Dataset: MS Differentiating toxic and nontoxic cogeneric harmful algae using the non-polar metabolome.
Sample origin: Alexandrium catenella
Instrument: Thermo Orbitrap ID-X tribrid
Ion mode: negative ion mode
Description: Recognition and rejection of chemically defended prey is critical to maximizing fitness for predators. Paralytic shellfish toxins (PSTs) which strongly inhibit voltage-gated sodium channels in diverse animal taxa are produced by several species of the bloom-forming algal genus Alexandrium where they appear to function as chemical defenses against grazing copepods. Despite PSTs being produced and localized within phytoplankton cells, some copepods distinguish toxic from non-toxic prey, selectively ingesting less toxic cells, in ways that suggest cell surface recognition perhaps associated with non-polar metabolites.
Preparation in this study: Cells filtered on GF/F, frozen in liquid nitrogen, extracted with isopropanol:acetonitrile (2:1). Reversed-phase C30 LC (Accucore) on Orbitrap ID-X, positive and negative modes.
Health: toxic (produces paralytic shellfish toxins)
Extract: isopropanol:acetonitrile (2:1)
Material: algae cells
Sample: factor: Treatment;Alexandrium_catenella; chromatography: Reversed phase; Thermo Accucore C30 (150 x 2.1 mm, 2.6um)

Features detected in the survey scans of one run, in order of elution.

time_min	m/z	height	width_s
3.40	1001.514	2.3e5	5
3.40	847.569	1.9e5	4
3.40	568.494	1.8e5	3
3.40	822.529	1.6e5	3
3.40	993.664	1.3e5	4
3.40	818.514	1.3e5	3
3.40	639.438	1.2e5	4
3.40	800.486	1.1e5	5
3.40	1095.632	1.0e5	3
3.40	623.435	9.6e4	6
3.40	927.536	9.5e4	3
3.40	1624.052	9.4e4	2
3.40	798.574	8.9e4	4
3.40	861.586	8.7e4	6
3.40	613.029	8.4e4	4
3.40	1049.567	8.3e4	4
3.41	651.484	4.0e5	5
3.41	458.397	3.9e5	4
3.41	159.975	3.3e5	5
3.41	341.004	1.6e5	14
3.41	790.525	1.5e5	4
3.41	156.981	1.5e5	4
3.41	1059.519	1.2e5	3
3.41	419.032	1.1e5	3
3.41	831.538	9.1e4	4
3.41	353.004	8.1e4	7
3.41	1016.551	7.9e4	4
3.41	651.026	7.8e4	9
3.41	1003.564	4.2e5	2
3.41	949.535	4.2e5	4
3.41	687.469	3.0e5	4
3.41	841.511	1.9e5	4
3.41	1006.578	1.8e5	4
3.41	533.389	1.7e5	3
3.41	259.002	1.4e5	9
3.41	308.998	1.3e5	8
3.41	971.554	1.2e5	6
3.41	387.026	1.2e5	9
3.41	965.565	1.2e5	6
3.41	250.995	1.1e5	8
3.41	437.023	1.1e5	10
3.41	423.007	1.1e5	10
3.41	194.989	1.1e5	7
3.41	871.519	9.7e4	3
3.41	337.029	9.5e4	9
3.41	583.038	8.7e4	11
3.41	483.009	8.7e4	10
3.41	485.005	8.6e4	22
3.41	465.018	8.4e4	8
3.41	824.590	8.1e4	7
3.41	515.016	7.8e4	7
3.42	792.563	3.0e5	4
3.42	192.989	1.7e5	4
3.42	1009.588	1.6e5	7
3.42	323.013	1.4e5	11
3.42	487.020	1.3e5	9
3.42	209.004	1.3e5	3
3.42	367.264	1.2e5	3
3.42	537.018	1.1e5	9
3.42	405.017	1.1e5	27
3.43	595.505	3.3e5	4
3.43	878.600	2.7e5	4
3.43	654.487	1.9e5	3
3.43	373.010	1.6e5	8
3.43	778.493	1.4e5	3
3.43	226.995	1.2e5	7
3.43	982.663	1.2e5	3
3.43	769.562	1.2e5	3
3.43	956.596	1.0e5	4
3.43	276.992	1.0e5	8
3.43	614.446	9.1e4	3
3.43	902.583	9.0e4	3
3.43	305.023	7.7e4	17
3.44	507.479	2.5e5	3
3.44	792.526	1.2e5	3
3.44	744.482	1.1e5	3
3.44	1193.719	1.1e5	4
3.44	846.527	1.0e5	6
3.44	1007.596	7.9e4	3
3.45	813.516	4.1e5	5
3.45	868.594	1.3e5	3
3.45	760.514	1.2e5	7
3.45	200.859	8.4e4	2
3.46	835.569	2.2e5	6
3.46	821.554	2.1e5	5
3.46	1537.049	1.8e5	6
3.46	1079.287	1.1e5	4
3.46	860.611	1.0e5	4
3.46	820.541	8.9e4	4
3.46	170.833	8.2e4	5
3.47	1015.530	4.1e5	5
3.47	1161.892	3.3e5	5
3.47	1614.028	2.0e5	3
3.47	810.493	1.1e5	4
3.48	793.476	1.6e5	3
3.48	600.466	9.3e4	4
3.48	772.559	8.6e4	4
3.48	1385.000	8.5e4	2
3.48	1653.988	8.0e4	4
3.49	771.545	2.5e5	4
3.49	759.491	2.4e5	4
3.49	760.482	1.0e5	4
3.49	191.498	8.3e4	4
3.50	813.481	4.5e5	4
3.50	748.514	3.9e5	6
3.50	869.516	3.5e5	4
3.50	1732.039	3.0e5	3
3.50	1538.053	2.2e5	6
3.50	809.490	2.0e5	4
3.50	1145.683	1.8e5	3
3.50	1504.003	1.5e5	6
3.50	724.573	1.5e5	5
3.50	812.485	1.3e5	3
3.50	777.252	1.1e5	4
3.50	730.476	8.6e4	4
3.51	877.580	3.4e5	6
3.51	1513.998	2.7e5	2
3.51	933.502	2.5e5	7
3.51	1553.957	2.1e5	5
3.51	231.932	1.5e5	7
3.51	753.978	9.5e4	5
3.51	737.405	8.9e4	4
3.52	1636.012	1.4e5	4
3.52	1237.778	1.4e5	3
3.53	197.808	3.5e5	2
3.53	819.527	2.9e5	5
3.53	1366.976	2.4e5	3
3.53	966.668	1.9e5	7
3.53	225.008	1.8e5	4
3.53	1064.536	1.6e5	4
3.53	1191.772	1.6e5	3
3.53	199.805	1.5e5	2
3.53	1467.007	1.3e5	3
3.53	797.525	1.2e5	4
3.53	717.495	4.0e5	9
3.53	743.511	3.7e5	13
3.53	851.564	3.4e5	3
3.53	173.435	2.4e5	7
3.53	673.456	2.0e5	2
3.53	1027.566	1.4e5	3
3.53	739.500	1.0e5	4
3.54	1842.136	1.7e5	2
3.54	1075.632	1.3e5	2
3.55	1725.133	2.5e5	4
3.55	639.438	2.4e5	3
3.55	625.422	1.8e5	3
3.55	666.495	1.7e5	4
3.55	933.539	1.6e5	3
3.55	1189.637	9.2e4	6
3.56	869.543	2.6e5	4
3.56	1981.266	2.2e5	3
3.56	467.422	1.6e5	4
3.57	1497.098	1.0e5	4
3.57	561.036	7.8e4	16
3.58	972.604	3.9e5	6
3.58	894.588	3.0e5	6
3.58	1010.658	1.2e5	4
3.58	701.500	1.2e5	13
3.58	1651.118	8.3e4	4
3.59	1634.191	3.3e5	4
3.60	951.235	3.6e5	4
3.60	874.536	2.8e5	6
3.60	891.530	2.2e5	9
3.60	766.524	1.6e5	6
3.60	764.545	9.8e4	4
3.61	842.562	2.0e5	4
3.61	1741.138	9.7e4	3
3.61	569.022	8.9e4	15
3.61	1504.151	8.4e4	2
3.62	930.632	3.2e5	4
3.62	811.464	1.8e5	3
3.62	1656.179	1.5e5	3
3.62	697.537	7.8e4	3
3.63	999.498	2.7e5	4
3.63	905.544	1.4e5	3
3.63	173.435	1.2e5	7
3.63	1526.134	1.2e5	3
3.64	1149.735	4.7e5	5
3.64	837.498	3.4e5	4
3.64	817.514	2.6e5	4
3.64	1633.078	1.8e5	3
3.64	950.510	1.5e5	4
3.64	727.516	1.3e5	11
3.64	971.554	9.2e4	4
3.65	1548.120	1.5e5	3
3.65	794.498	1.5e5	4
3.65	538.350	1.1e5	4
3.65	826.533	4.0e5	4
3.65	696.542	2.6e5	5
3.65	810.520	1.3e5	3
3.65	949.534	1.1e5	6
3.65	923.097	8.6e4	4
3.65	751.473	7.9e4	4
3.66	786.530	4.3e5	5
3.66	660.461	3.4e5	6
3.66	949.507	2.4e5	5
3.66	813.548	1.9e5	4
3.66	764.530	1.1e5	3
3.66	1327.689	9.3e4	4
3.66	501.036	9.0e4	12
3.66	663.495	8.8e4	6
3.66	683.485	8.5e4	10
3.66	728.519	7.9e4	8
3.66	662.500	7.8e4	3
3.66	356.998	7.7e4	10
3.66	908.539	7.7e4	3
3.67	833.554	3.7e5	5
3.67	777.489	2.3e5	6
3.67	433.263	1.5e5	4
3.67	702.471	1.2e5	4
3.67	806.542	8.9e4	5
3.67	473.005	8.0e4	16
3.68	849.585	4.1e5	6
3.68	835.569	3.5e5	4
3.68	723.465	1.6e5	4
3.68	823.478	1.3e5	7
3.68	423.007	1.2e5	16
3.68	385.010	8.1e4	16
3.69	931.523	4.0e5	4
3.69	709.501	3.5e5	6
3.69	958.611	2.6e5	4
3.69	897.589	1.7e5	4
3.69	1051.583	1.2e5	3
3.69	653.511	9.0e4	4
3.69	433.012	8.6e4	13
3.69	529.031	7.8e4	13
3.70	703.458	4.0e5	4
3.70	770.498	3.4e5	4
3.70	746.469	2.6e5	3
3.70	847.569	2.0e5	4
3.70	1093.303	2.0e5	4
3.70	345.104	1.7e5	10
3.70	811.498	1.5e5	4
3.70	794.543	1.4e5	4
3.70	455.422	1.3e5	3
3.70	913.498	1.2e5	3
3.70	259.002	1.2e5	14
3.70	194.989	9.2e4	8
3.70	341.145	8.7e4	8
3.70	479.091	8.4e4	10
3.70	563.450	7.9e4	2
3.71	299.099	3.6e5	11
3.71	293.176	2.1e5	7
3.71	815.453	1.9e5	4
3.71	159.975	1.5e5	8
3.71	664.516	1.4e5	8
3.71	291.008	1.3e5	14
3.71	693.429	1.2e5	4
3.71	562.447	1.2e5	6
3.71	686.477	1.1e5	6
3.71	323.013	1.1e5	18
3.71	887.562	9.5e4	4
3.71	986.577	8.5e4	5
3.71	720.448	8.3e4	2
3.71	186.999	7.9e4	12
3.72	582.473	2.4e5	6
3.72	806.498	2.0e5	6
3.72	821.483	1.7e5	8
3.72	1239.652	1.6e5	5
3.72	608.246	1.3e5	4
3.72	903.595	1.2e5	5
3.72	695.526	9.9e4	4
3.72	863.600	9.7e4	4
3.72	732.503	8.6e4	7
3.72	368.999	8.1e4	14
3.72	218.989	7.8e4	11
3.73	746.506	2.4e5	3
3.73	469.030	1.2e5	14
3.73	696.451	8.9e4	3
3.74	715.500	1.6e5	4
3.74	626.482	8.1e4	4
3.75	867.586	1.6e5	4
3.75	842.579	1.5e5	6
3.75	809.498	1.3e5	4
3.75	861.499	1.3e5	4
3.75	1035.496	1.2e5	2
3.75	308.998	9.6e4	16
3.75	902.637	9.6e4	9
3.75	212.911	9.0e4	5
3.75	787.470	7.7e4	3
3.76	816.519	4.4e5	4
3.76	1071.633	3.9e5	4
3.76	719.483	3.7e5	4
3.76	906.632	2.9e5	3
3.76	635.453	2.9e5	4
3.76	887.514	2.8e5	5
3.76	1009.611	2.2e5	4
3.76	815.532	2.2e5	4
3.76	964.553	1.4e5	7
3.76	1043.561	1.2e5	6
3.76	350.988	9.8e4	14
3.76	250.995	9.1e4	14
3.76	231.932	8.3e4	8
3.76	336.993	8.0e4	12
3.77	811.479	4.0e5	3
3.77	1303.999	3.1e5	3
3.77	794.488	2.4e5	3
3.77	949.567	2.1e5	3
3.77	714.491	1.9e5	3
3.77	933.504	1.8e5	3
3.77	1031.561	1.0e5	5
3.77	606.474	8.9e4	4
3.77	1566.093	2.9e5	3
3.77	748.498	2.6e5	4
3.77	699.465	1.5e5	4
3.77	670.482	1.4e5	3
3.77	173.435	1.2e5	9
3.77	1073.573	9.3e4	2
3.77	451.002	8.2e4	14
3.78	765.516	2.7e5	4
3.78	830.535	1.9e5	3
3.78	963.549	1.8e5	7
3.78	698.461	1.8e5	2
3.78	1031.636	1.3e5	4
3.78	911.482	1.1e5	3
3.78	693.471	8.6e4	3
3.79	1759.193	4.2e5	3
3.79	732.482	3.9e5	4
3.79	1097.649	2.6e5	4
3.79	916.535	2.1e5	4
3.79	905.544	9.0e4	5
3.80	913.586	4.6e5	9
3.80	1451.093	2.9e5	3
3.80	705.489	1.3e5	4
3.80	706.492	1.0e5	3
3.81	667.469	1.1e5	3
3.81	1607.172	9.6e4	4
3.81	1000.500	7.9e4	4
3.83	784.559	2.5e5	4
3.83	851.623	1.3e5	6
3.83	1714.186	1.1e5	7
3.83	838.643	8.2e4	5
3.84	837.652	1.3e5	7
3.84	1519.087	1.1e5	4
3.84	739.516	9.4e4	6
3.84	716.487	9.1e4	4
3.84	1634.164	8.6e4	5
3.85	784.571	1.8e5	6
3.85	795.565	1.2e5	6
3.85	173.436	1.2e5	7
3.85	999.498	9.4e4	7
3.86	1544.161	1.5e5	4
3.86	1712.180	1.3e5	7
3.86	538.449	1.2e5	9
3.86	593.432	8.4e4	4
3.88	1545.098	1.9e5	5
3.88	674.476	8.1e4	8
3.89	784.574	2.2e5	5
3.89	776.517	2.0e5	4
3.89	808.559	1.8e5	4
3.89	914.589	1.6e5	9
3.89	746.543	1.3e5	6
3.89	591.416	1.3e5	4
3.89	1713.184	1.3e5	8
3.89	1772.225	1.0e5	3
3.89	1670.208	9.8e4	3
3.89	930.632	1.0e5	4
3.89	577.462	9.9e4	3
3.89	926.622	9.9e4	4
3.89	958.574	9.4e4	6
3.91	639.495	3.8e5	4
3.91	1543.085	2.2e5	3
3.91	631.334	2.0e5	5
3.91	637.516	8.2e4	4
3.92	983.503	3.8e5	5
3.92	736.493	1.5e5	4
3.92	796.522	1.2e5	4
3.92	980.570	8.5e4	3
3.93	765.488	4.8e5	4
3.93	862.626	2.6e5	4
3.93	669.450	2.5e5	12
3.93	770.579	2.2e5	4
3.93	1043.561	2.0e5	5
3.93	1615.128	1.7e5	3
3.93	664.440	1.6e5	2
3.93	821.534	1.1e5	2
3.94	795.527	4.1e5	4
3.94	469.402	1.3e5	3
3.94	632.489	1.0e5	3
3.95	817.515	1.6e5	3
3.95	851.508	1.5e5	4
3.95	1560.027	1.5e5	3
3.95	714.491	9.7e4	4
3.96	1123.664	3.5e5	5
3.96	1632.071	2.7e5	3
3.96	788.545	2.4e5	4
3.96	1013.514	2.4e5	4
3.96	793.514	2.3e5	4
3.96	644.489	1.8e5	4
3.96	915.457	1.6e5	3
3.96	929.525	1.5e5	3
3.96	756.563	1.2e5	4
3.96	671.510	1.0e5	6
3.97	996.657	2.4e5	4
3.97	1077.599	2.1e5	5
3.97	1780.145	1.6e5	3
3.97	999.582	1.3e5	3
3.97	351.008	9.1e4	4
3.98	933.575	1.7e5	5
3.98	786.530	1.5e5	4
